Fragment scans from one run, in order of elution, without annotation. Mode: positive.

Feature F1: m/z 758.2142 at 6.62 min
86.0970	11
125.0009	26
184.0739	999
185.0773	49
739.6133	15
740.6188	14
756.1962	12

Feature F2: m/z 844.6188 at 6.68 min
184.0730	167
760.5874	11
761.5901	52
785.5369	11
786.5983	937
834.6028	9
835.6080	21
836.6051	18
837.6078	12
844.6232	999

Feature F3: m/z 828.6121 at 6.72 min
184.0729	117
769.5252	5
770.6040	153
786.5994	12
828.6091	999

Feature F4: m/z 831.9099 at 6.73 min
184.0736	999
185.0888	100
506.3544	79
526.3309	46
627.5193	17
627.5424	33
648.5524	81
648.5853	17
649.5112	481
649.5367	217
744.5726	18
744.6081	73
748.5862	32
772.4993	37
772.5467	116
772.5758	19
773.4509	19
773.4980	692
773.5804	56
773.6190	232
786.6037	206
787.5850	75
810.5625	261
810.6015	480
810.6276	418
811.5729	186
811.6023	395
811.6270	399
812.5825	67
812.6060	152
812.6483	19
813.6746	38

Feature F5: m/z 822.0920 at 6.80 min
86.0947	14
184.0720	574
185.0706	35
185.0810	10
506.3688	17
526.3018	99
649.5083	123
773.5020	83
774.5140	159
810.5997	999
811.5947	459
811.6533	32
822.0872	39

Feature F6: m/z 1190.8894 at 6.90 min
184.0706	57
744.6034	38
758.5718	39
786.5885	630
786.6149	341
786.6426	39
787.5839	368
787.6230	263
788.6281	66
808.5694	999
808.6257	160
809.5790	586
809.6154	120
810.5695	400
812.6232	120
833.5625	162

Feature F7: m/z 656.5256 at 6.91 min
121.1008	17
145.0991	19
149.1357	15
161.1333	16
163.1484	16
171.1212	25
175.1549	21
185.1342	17
187.1528	19
201.1672	13
217.1600	19
243.2071	22
257.2253	23
263.2242	21
267.2058	48
267.2155	16
283.1990	32
285.2177	43
285.2380	19
287.2376	21
309.0461	33
311.2652	45
333.2319	12
335.2564	125
335.2755	23
337.2709	414
359.2516	94
549.2692	15
551.4064	22
591.3793	31
621.4302	32
621.4542	24
621.4890	711
639.4822	272
639.5135	208
656.5179	999

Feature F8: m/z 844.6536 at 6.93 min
184.0734	106
786.5977	999

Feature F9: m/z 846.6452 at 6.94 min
184.0723	119
185.0771	5
663.5317	8
787.5974	20
788.6019	125
843.9294	7
846.6345	999

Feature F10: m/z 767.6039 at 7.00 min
164.0045	77
184.0795	92
341.3081	195
388.2827	119
580.5309	782
582.5339	422
582.5528	73
604.5413	111
625.5301	151
625.5601	113
626.5067	370
626.5395	999
627.4979	151
627.5421	965
724.4929	325

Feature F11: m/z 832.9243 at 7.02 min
146.9748	65
184.0724	504
185.0734	174
528.3390	98
529.3387	98
603.5354	79
604.5275	349
604.5525	52
649.5154	426
649.5415	236
649.5811	109
745.5972	243
773.5060	899
773.5646	49
774.6046	999
774.6635	198
775.5266	89
812.5980	223
812.6216	755
813.6060	91

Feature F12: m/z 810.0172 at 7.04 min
125.0008	21
184.0722	999
185.0745	20
626.5152	35
651.5096	24
652.5641	28
725.5131	72
726.5146	31
750.4828	39
760.6227	30
775.5266	35
776.5112	19
781.6235	29
782.6234	42
784.5771	173
785.5792	197
785.6068	23
791.6368	19
791.6713	19
792.6575	31
807.0396	36
808.0467	33

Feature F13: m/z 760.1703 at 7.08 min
86.0962	19
124.9979	28
184.0735	999
185.0771	33
741.6260	28
757.2082	22

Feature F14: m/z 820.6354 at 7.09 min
184.0733	204
762.6000	810
820.6240	999

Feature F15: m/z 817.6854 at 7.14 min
184.0721	686
465.3409	66
465.3528	26
757.5450	20
758.5216	65
759.6301	999
799.6478	61
799.6880	32

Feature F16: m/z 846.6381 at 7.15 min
184.0727	125
788.6151	999
846.6480	508

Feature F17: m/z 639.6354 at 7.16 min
88.1132	310
264.2719	85
534.5096	230
534.5517	106
622.3083	131
639.6436	999

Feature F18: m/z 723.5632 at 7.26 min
579.5392	12
580.5356	249
581.5422	220
582.5416	999
723.5602	871

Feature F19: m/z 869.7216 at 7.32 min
184.0721	126
809.1007	13
811.6667	999

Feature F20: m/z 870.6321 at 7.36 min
184.0716	79
685.5983	8
687.5693	50
810.0388	9
811.5529	122
811.6235	11
811.6735	30
812.6664	660
870.6304	999

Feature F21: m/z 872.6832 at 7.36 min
184.0728	133
439.2692	30
814.6306	999

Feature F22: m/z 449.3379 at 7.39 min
59.0631	430
419.3171	129
419.8288	11
449.3369	999

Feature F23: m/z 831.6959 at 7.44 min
184.0730	216
772.6313	5
773.6505	374
813.6710	9
831.6937	999

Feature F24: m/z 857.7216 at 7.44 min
184.0729	134
797.6427	64
798.5939	12
799.6678	999

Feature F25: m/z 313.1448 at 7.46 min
57.0738	25
59.0632	15
65.0422	36
85.1023	19
91.0540	738
95.0874	43
121.0277	74
149.0245	999
198.1372	28
205.0843	221
205.0957	128
222.1204	30
239.0823	17
257.2544	43
269.0357	22
295.1886	23
296.2007	23
313.1441	329

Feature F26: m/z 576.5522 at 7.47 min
89.0574	14
133.0860	33
133.0956	8
149.0264	11
177.1168	23
195.1212	165
207.0970	10
279.1532	8
280.1556	16
281.1619	16
576.5559	999

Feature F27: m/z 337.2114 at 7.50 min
59.0619	999
59.0873	11
216.9502	29
279.0978	165
337.2109	598

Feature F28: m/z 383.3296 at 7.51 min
59.0621	25
95.0923	21
301.1407	999
383.3268	887

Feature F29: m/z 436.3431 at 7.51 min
149.0233	670
167.0278	36
261.0411	45
377.1058	215
391.2814	999
395.1065	384
436.3494	734

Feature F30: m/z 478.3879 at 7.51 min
88.0769	23
88.1131	946
478.3856	999

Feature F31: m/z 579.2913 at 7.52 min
301.1404	999
528.4580	43

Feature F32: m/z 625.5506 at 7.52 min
59.0630	245
328.2553	63
436.3438	58
576.5550	17
607.5535	17
625.5422	999

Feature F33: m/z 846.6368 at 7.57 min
184.0726	101
184.1830	12
185.0771	19
579.5359	7
641.5853	16
663.5748	19
666.6461	11
684.6180	11
684.6582	18
786.3776	7
787.5543	59
787.5777	31
787.6609	36
788.5727	16
788.6014	17
788.6708	461
843.9985	5
846.6324	999

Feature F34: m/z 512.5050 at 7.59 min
133.0872	20
256.2624	87
274.2718	14
283.2630	108
495.3790	19
495.4701	39
510.8467	20
512.4993	999

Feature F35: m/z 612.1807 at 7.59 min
73.0486	32
85.0992	27
147.0666	27
221.0842	88
223.0806	67
267.9956	73
268.9925	37
269.0088	12
281.0521	62
282.0385	37
313.2755	184
314.2796	222
337.2665	215
338.2727	102
338.2842	219
339.2853	68
355.0606	175
355.0832	70
356.0626	14
357.0514	84
357.0674	112
357.0863	28
373.1030	72
402.9702	45
576.5085	413
577.4686	36
577.5076	439
577.5436	54
612.1785	999

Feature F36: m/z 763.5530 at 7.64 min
100.1185	12
101.1088	168
184.0747	142
495.2533	27
664.4224	62
763.5591	999

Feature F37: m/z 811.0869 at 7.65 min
184.0691	48
365.3627	36
626.5837	88
626.6169	53
627.5620	211
627.5920	745
628.5535	48
628.5929	101
750.5706	141
750.5945	115
750.6389	78
751.5818	999
752.5657	117
752.5993	95
787.6708	40
808.5751	40

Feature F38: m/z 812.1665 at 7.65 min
184.0717	508
185.0819	44
626.5694	160
627.5754	125
627.6099	53
628.5718	116
628.5935	125
629.5677	53
631.6074	71
652.6059	181
653.5901	82
750.5646	243
751.5540	68
751.5960	39
752.5474	136
752.5876	322
776.5547	99
776.5869	119
777.5971	198
782.6213	80
787.6584	558
787.6878	332
788.6357	140
788.6542	145
788.6888	341
795.6578	80
809.6445	999
810.6091	81
810.6606	565
812.1572	905

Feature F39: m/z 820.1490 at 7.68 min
125.0010	12
184.0720	47
185.0874	5
186.0791	8
390.3888	12
587.6031	20
604.5865	46
605.6046	11
612.5939	7
612.6151	14
613.5952	11
630.6458	7
631.6136	16
631.6423	8
636.6101	21
636.6437	9
736.5325	10
760.6119	21
760.6400	5
761.5765	8
762.5408	10
766.5175	10
766.5566	10
767.5515	18
790.1019	23
790.5969	16
790.6193	29
790.6369	8
820.1449	999

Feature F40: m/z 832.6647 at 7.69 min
170.1246	25
184.0728	63
185.0865	6
386.2747	32
387.2871	6
448.3433	22
517.8545	24
612.6177	17
630.6059	15
630.6405	7
649.5370	13
652.6125	8
670.6519	15
691.6034	16
773.4998	29
773.5458	12
773.5801	12
774.6041	41
774.6351	8
774.6483	55
788.6576	13
803.1253	8
832.6563	999

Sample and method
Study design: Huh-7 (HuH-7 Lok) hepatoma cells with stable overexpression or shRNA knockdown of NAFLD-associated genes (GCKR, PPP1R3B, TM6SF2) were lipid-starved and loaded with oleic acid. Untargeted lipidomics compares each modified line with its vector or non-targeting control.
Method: positive mode QTOF lipidomics
Run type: pooled QC
Title: Metabolomics Workbench ST000678 - GNPS - Functional genomics study on Non Alcoholic fatty liver disease (NAFLD)
MassIVE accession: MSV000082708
